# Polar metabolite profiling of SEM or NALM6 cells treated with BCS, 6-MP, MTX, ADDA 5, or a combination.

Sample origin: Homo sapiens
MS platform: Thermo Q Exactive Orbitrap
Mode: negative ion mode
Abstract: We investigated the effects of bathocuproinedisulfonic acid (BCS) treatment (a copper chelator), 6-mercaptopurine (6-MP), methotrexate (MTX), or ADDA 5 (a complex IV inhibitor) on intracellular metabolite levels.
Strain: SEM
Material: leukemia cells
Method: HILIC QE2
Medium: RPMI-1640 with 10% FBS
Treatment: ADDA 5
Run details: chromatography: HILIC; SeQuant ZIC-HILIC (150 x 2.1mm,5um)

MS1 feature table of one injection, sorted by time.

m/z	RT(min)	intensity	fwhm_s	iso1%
534.970	11.18	5.6e5	17	17
282.020	11.18	4.7e5	12	27
516.974	11.18	2.9e5	10	46
306.052	11.18	2.7e5	18	-
307.067	11.18	2.0e5	16	-
545.969	11.20	4.0e5	19	-
426.022	11.20	3.2e6	16	11
117.021	11.20	1.7e6	21	6
437.019	11.20	1.3e6	38	-
392.904	11.20	1.2e6	15	23
647.006	11.20	1.2e6	10	25
264.474	11.20	8.9e5	13	-
331.494	11.20	2.7e5	6	26
158.926	11.20	2.7e5	13	-
278.057	11.20	2.4e5	13	-
352.041	11.20	2.0e5	41	-
457.996	11.22	5.0e5	19	-
415.037	11.23	1.7e6	18	18
438.983	11.23	1.6e6	12	-
263.976	11.23	1.2e6	13	-
135.038	11.23	7.8e5	19	-
157.013	11.23	5.2e5	44	-
423.047	11.23	4.6e5	15	-
364.072	11.23	3.0e5	23	-
281.464	11.23	2.5e5	9	41
207.095	11.23	2.1e5	12	-
304.982	11.25	4.5e5	49	-
303.036	11.25	3.0e5	18	-
256.237	11.25	2.0e5	13	-
402.996	11.28	6.2e5	15	-
99.009	11.28	6.1e5	6	-
72.993	11.28	4.9e5	12	-
135.041	11.28	4.8e5	16	-
425.038	11.30	2.2e6	3	13
363.069	11.30	1.9e6	24	-
351.038	11.30	1.7e6	39	-
379.033	11.30	1.6e6	24	-
87.009	11.30	1.4e6	31	-
257.982	11.30	1.2e6	3	10
291.084	11.30	1.1e6	34	-
391.033	11.30	9.2e5	3	-
350.042	11.30	4.6e5	40	-
320.063	11.30	4.4e5	3	-
378.037	11.30	4.4e5	17	-
503.055	11.30	4.2e5	6	-
363.038	11.30	4.0e5	22	-
276.073	11.30	3.8e5	3	-
364.991	11.30	3.6e5	3	-
177.030	11.30	3.5e5	6	-
408.032	11.30	3.5e5	3	-
266.052	11.30	3.5e5	12	-
381.048	11.30	3.4e5	3	-
581.094	11.30	3.3e5	4	-
582.076	11.30	3.2e5	4	26
245.972	11.30	3.1e5	3	-
382.063	11.30	3.0e5	6	-
458.040	11.30	2.9e5	15	-
319.078	11.30	2.6e5	4	-
602.988	11.30	2.2e5	3	-
406.044	11.30	2.2e5	4	-
138.987	11.30	2.1e5	13	-
510.090	11.30	2.1e5	6	-
424.055	11.30	2.1e5	5	-
230.068	11.30	2.0e5	3	-
308.981	11.30	2.0e5	10	-
261.073	11.32	2.3e5	18	-
104.036	11.35	2.5e5	15	-
319.044	11.35	2.1e5	12	-
368.009	11.37	1.2e6	12	18
228.997	11.37	6.6e5	46	-
362.085	11.37	4.9e5	34	-
309.047	11.37	3.4e5	13	21
334.042	11.37	2.3e5	14	-
335.074	11.40	1.2e6	15	18
132.032	11.42	2.4e6	12	-
175.037	11.42	1.6e6	12	-
357.970	11.42	8.3e5	16	16
317.015	11.42	3.7e5	11	-
135.946	11.42	2.0e5	49	-
241.012	11.44	5.6e5	12	-
128.000	11.45	2.4e6	21	-
261.949	11.47	8.3e5	16	7
201.053	11.47	1.4e6	13	8
372.004	11.50	3.3e5	14	15
341.073	11.52	9.5e5	14	11
115.005	11.55	6.4e5	87	-
96.960	11.55	5.5e5	31	-
78.959	11.55	2.5e5	24	-
158.011	11.55	2.5e5	37	-
99.009	11.57	5.0e5	7	-
303.084	11.59	1.2e6	12	-
135.026	11.59	5.7e5	7	-
154.976	11.59	2.1e5	12	-
285.073	11.61	8.8e5	12	14
451.073	11.61	2.9e5	18	23
422.039	11.62	3.6e6	18	9
206.031	11.62	9.3e5	16	-
188.021	11.62	7.5e5	36	-
134.990	11.62	3.7e5	15	-
146.019	11.62	2.3e5	41	-
128.000	11.64	2.6e6	7	5
359.074	11.64	8.2e5	16	13
214.017	11.64	2.9e5	25	-
184.987	11.64	2.4e5	16	-
144.032	11.64	2.0e5	40	-
334.011	11.66	1.5e6	10	-
404.028	11.67	1.8e6	19	15
421.043	11.67	1.0e6	22	-
149.010	11.67	8.5e5	12	-
263.022	11.67	7.7e5	9	-
334.023	11.67	5.2e5	9	13
403.032	11.67	5.0e5	19	-
72.993	11.67	4.9e5	19	-
135.026	11.67	4.7e5	16	-
237.026	11.67	4.3e5	23	-
488.051	11.67	3.9e5	16	30
235.046	11.67	3.8e5	15	-
246.991	11.67	3.1e5	6	-
368.977	11.67	2.7e5	8	-
183.042	11.67	2.6e5	15	-
402.012	11.67	2.5e5	15	-
365.018	11.67	2.4e5	9	13
293.050	11.67	2.3e5	18	-
316.012	11.67	2.1e5	8	-
96.960	11.69	7.7e5	9	-
517.997	11.69	3.2e5	25	32
335.043	11.72	2.2e5	18	-
360.058	11.74	3.8e5	21	-
263.052	11.74	3.2e5	10	-
440.999	11.77	4.3e5	9	18
179.021	11.77	2.3e5	12	-
265.057	11.77	2.0e5	12	-
337.022	11.79	5.7e5	7	12
424.042	11.79	2.1e6	9	-
100.988	11.79	1.2e6	4	-
578.961	11.79	1.1e6	22	-
406.044	11.79	1.1e6	10	-
405.048	11.79	2.4e5	12	-
397.063	11.79	1.9e5	21	-
409.044	11.81	4.2e5	39	-
365.037	11.81	3.6e5	12	20
439.035	11.81	3.4e5	9	13
381.049	11.81	2.2e5	12	-
313.004	11.82	6.3e5	39	-
165.034	11.82	4.1e5	10	-
367.051	11.82	2.6e5	24	9
285.025	11.82	2.5e5	12	-
417.053	11.82	2.2e5	12	-
168.982	11.82	2.1e5	10	-
353.054	11.82	1.9e5	11	22
424.055	11.84	1.2e6	15	9
267.036	11.84	1.1e6	13	-
409.099	11.84	9.6e5	19	17
381.079	11.84	5.6e5	16	-
348.058	11.84	3.9e5	18	15
423.058	11.84	3.7e5	15	-
572.123	11.84	3.6e5	9	15
318.095	11.84	2.4e5	15	9
383.017	11.84	2.3e5	27	-
426.058	11.86	2.6e6	10	-
441.051	11.86	6.4e5	12	15
290.100	11.86	3.0e5	15	-
460.052	11.86	2.9e5	11	-
383.064	11.86	2.1e5	10	-
147.031	11.87	3.1e6	19	6
362.085	11.87	2.8e6	15	12
129.021	11.87	2.6e6	19	-
100.988	11.87	2.1e6	12	-
87.009	11.87	2.1e6	21	-
279.036	11.89	2.9e5	12	-
304.996	11.89	2.8e6	10	9
443.014	11.89	9.8e5	12	-
304.000	11.89	7.6e5	8	-
579.964	11.89	2.8e5	21	-
345.058	11.91	6.1e5	19	9
340.982	11.92	4.4e5	16	12
278.016	11.92	4.0e5	18	-
161.028	11.92	2.7e5	15	-
546.988	11.92	2.7e5	18	-
651.078	11.92	1.9e5	8	33
306.015	11.94	2.7e6	12	-
322.972	11.94	1.7e6	15	10
263.022	11.94	1.2e6	13	9
233.012	11.94	7.4e5	12	-
418.960	11.94	7.0e5	12	22
221.944	11.94	5.5e5	13	-
99.009	11.94	5.2e5	61	-
338.967	11.94	2.4e5	19	-
301.068	11.94	2.3e5	18	-
416.944	11.94	2.0e5	15	-
151.053	11.94	1.9e5	40	-
262.025	11.96	3.3e5	11	-
128.970	11.97	1.2e6	15	15
201.053	11.97	1.1e6	19	-
242.031	11.97	7.5e5	12	-
299.916	11.97	5.3e5	12	-
200.954	11.97	4.7e5	13	-
235.027	11.97	4.1e5	15	-
300.914	11.97	3.4e5	13	-
229.084	11.97	3.2e5	15	-
410.991	11.97	2.4e5	10	21
320.994	11.97	2.4e5	13	25
305.063	11.99	4.9e5	14	17
617.155	11.99	3.0e5	13	-
290.948	11.99	1.0e6	11	-
336.058	11.99	8.6e5	18	19
221.940	11.99	6.1e5	12	-
132.996	11.99	6.1e5	15	-
245.011	11.99	6.1e5	14	11
222.937	11.99	4.3e5	14	-
149.956	11.99	3.5e5	15	-
222.944	11.99	2.5e5	14	-
270.992	11.99	2.0e5	21	-
321.008	11.99	2.0e5	18	-
304.012	11.99	2.0e5	18	-
617.956	11.99	2.0e5	15	-
226.933	12.01	5.1e5	12	-
88.991	12.02	4.8e5	12	-
296.026	12.02	4.6e5	19	-
154.949	12.02	4.5e5	15	-
202.942	12.02	4.3e5	15	-
204.981	12.02	3.9e5	15	-
110.971	12.02	3.8e5	22	-
588.077	12.02	3.0e5	12	-
200.966	12.02	2.6e5	16	-
273.006	12.02	2.1e5	15	-
277.018	12.02	2.0e5	18	-
364.053	12.04	9.4e5	18	-
292.068	12.04	4.0e5	37	-
263.052	12.04	4.2e5	13	-
145.016	12.07	1.6e6	13	-
219.063	12.07	6.1e5	15	-
96.960	12.14	2.4e6	12	-
601.129	12.14	2.2e5	16	24
210.973	12.17	2.4e5	18	-
473.069	12.19	2.0e5	47	-
235.010	12.22	8.5e5	13	9
611.115	12.22	6.0e5	20	-
443.027	12.22	2.2e5	15	-
594.927	12.24	2.9e5	10	26
186.006	12.27	6.4e5	16	-
320.063	12.27	4.7e5	18	-
142.016	12.27	3.9e5	19	-
392.904	12.27	3.3e5	15	15
402.996	12.28	5.0e5	18	-
442.018	12.28	3.5e5	18	-
362.085	12.29	1.7e6	15	13
504.931	12.29	1.5e6	16	23
251.962	12.29	6.6e5	16	25
460.052	12.29	5.2e5	12	15
231.015	12.29	3.0e5	15	-
194.929	12.32	5.4e5	13	-
124.018	12.34	2.0e6	15	7
123.010	12.34	1.3e6	15	-
125.026	12.34	9.4e5	17	-
174.042	12.34	2.9e5	13	-
440.050	12.34	2.8e5	10	-
318.047	12.34	2.3e5	31	-
100.988	12.34	1.9e5	8	-
216.016	12.37	1.9e6	17	7
133.016	12.37	1.0e6	46	4
365.037	12.37	3.3e5	18	14
199.009	12.37	2.0e5	70	-
216.910	12.39	3.0e5	27	-
333.047	12.39	1.9e5	36	-
305.063	12.42	3.5e5	14	15
290.968	12.42	3.0e5	13	-
145.016	12.44	1.5e6	53	-
244.047	12.44	4.3e5	14	12
423.023	12.44	3.4e5	6	13
407.028	12.44	3.1e5	3	-
304.996	12.44	2.2e5	3	-
391.033	12.44	2.1e5	3	-
361.053	12.47	3.0e5	14	-
207.015	12.49	3.2e6	17	6
163.026	12.49	2.0e6	17	6
289.068	12.52	3.9e5	12	10
310.989	12.54	2.2e5	15	-
360.069	12.54	5.4e5	15	13
604.071	12.54	2.2e5	12	-
197.978	12.59	2.7e5	11	-
201.041	12.59	2.0e5	27	-
481.978	12.61	1.4e6	15	-
251.470	12.62	5.0e5	15	18
338.989	12.62	3.8e5	29	-
402.012	12.62	2.0e5	18	7
477.100	12.64	6.2e5	16	25
421.063	12.64	4.3e5	18	27
503.946	12.64	3.6e5	15	32
449.058	12.64	2.9e5	17	19
359.026	12.64	2.7e5	14	12
219.015	12.64	2.2e5	15	-
363.038	12.64	2.0e5	23	-
344.978	12.67	3.1e5	14	11
94.981	12.69	2.8e6	75	-
382.063	12.69	8.6e5	14	13
274.057	12.69	3.1e5	15	17
453.089	12.69	2.4e5	32	24
197.976	12.72	9.0e5	17	-
381.049	12.72	7.0e5	15	-
247.010	12.72	5.7e5	14	10
248.042	12.72	1.9e5	7	-
337.042	12.74	4.9e5	17	16
360.058	12.74	4.4e5	17	10
184.026	12.74	2.7e5	17	-
380.053	12.74	2.2e5	12	-
109.009	12.74	2.0e5	12	-
335.063	12.77	1.1e6	84	-
197.914	12.77	8.1e5	18	-
304.079	12.77	5.6e5	12	-
154.998	12.77	5.0e5	18	-
166.016	12.77	3.3e5	12	-
286.068	12.77	3.0e5	9	24
140.037	12.77	2.8e5	12	-
129.021	12.79	1.4e6	39	-
125.004	12.79	7.9e5	18	-
136.995	12.79	7.6e5	18	-
518.090	12.79	3.2e5	18	34
167.990	12.79	2.5e5	17	-
460.901	12.79	2.3e5	17	8
418.963	12.81	2.5e5	15	-
122.992	12.82	3.4e6	12	7
108.005	12.82	2.1e6	17	-
151.995	12.82	2.1e6	18	9
198.987	12.82	1.2e6	18	-
135.988	12.82	8.9e5	18	-
319.031	12.82	7.9e5	18	-
125.996	12.82	5.0e5	18	-
139.995	12.82	3.0e5	18	-
125.008	12.82	2.8e5	18	-
390.068	12.84	5.3e5	16	-
110.992	12.84	2.4e6	18	-
96.960	12.84	1.3e6	14	-
135.031	12.84	1.1e6	278	-
198.061	12.84	9.7e5	8	-
107.992	12.84	6.8e5	17	-
197.969	12.84	3.6e5	11	-
458.903	12.84	3.3e5	27	26
330.047	12.84	2.4e5	17	-
251.041	12.84	2.2e5	14	-
291.036	12.84	2.0e5	28	-
339.057	12.87	6.3e5	16	-
168.985	12.87	6.2e5	18	-
219.969	12.87	4.7e5	21	-
236.998	12.87	2.5e5	29	-
461.058	12.89	1.3e6	15	21
138.987	12.89	6.4e5	18	-
267.072	12.89	3.6e5	14	-
154.049	12.89	3.6e5	20	-
185.113	12.89	2.1e5	447	-
197.979	12.92	1.2e6	17	-
287.041	12.92	3.2e5	17	19
198.000	12.92	3.0e5	6	-
215.978	12.92	2.8e5	18	-
153.948	12.92	2.4e5	11	-
154.995	12.92	2.1e5	21	-
123.996	12.92	2.0e5	5	-
226.019	12.94	3.1e5	34	26
153.992	12.97	4.3e5	8	-
349.042	12.97	3.2e5	13	22
259.046	12.97	2.7e5	19	17
169.993	12.99	1.1e6	39	-
307.031	12.99	2.0e5	13	-
516.966	13.02	2.6e5	17	-
304.031	13.02	2.4e5	11	-
260.041	13.02	2.2e5	11	-
375.069	13.04	2.8e5	15	13
117.021	13.12	2.6e5	8	-
256.955	13.14	6.2e5	20	-
138.966	13.14	3.4e5	24	-
172.026	13.17	6.3e5	48	-
221.031	13.17	2.1e5	15	-
87.009	13.19	6.7e5	151	-
337.042	13.21	1.3e6	14	15
117.021	13.27	2.5e5	8	-
521.984	13.29	1.3e6	17	11
543.952	13.29	6.8e5	18	23
271.473	13.29	2.3e5	17	26
579.029	13.31	2.4e5	13	17
141.021	13.32	9.7e5	18	8
312.036	13.32	6.0e5	17	12
219.015	13.40	8.2e5	15	9
345.058	13.42	8.0e5	14	12
349.042	13.47	3.3e5	18	-
518.091	13.50	2.9e5	16	23
159.031	13.52	2.0e5	15	-
173.010	13.55	3.5e5	46	-
303.036	13.60	1.9e5	17	-
129.021	13.62	8.6e5	46	-
94.981	13.65	2.5e6	145	-
337.042	13.72	1.2e6	29	15
394.063	13.80	3.6e5	20	-
145.016	13.85	1.1e6	112	6
99.009	13.85	4.1e5	335	-
319.031	13.98	3.6e5	19	13
345.058	14.01	7.2e5	15	15
373.042	14.01	3.7e5	14	17
342.045	14.03	1.2e6	14	10
216.052	14.03	5.4e5	12	10
284.041	14.03	2.8e5	13	12
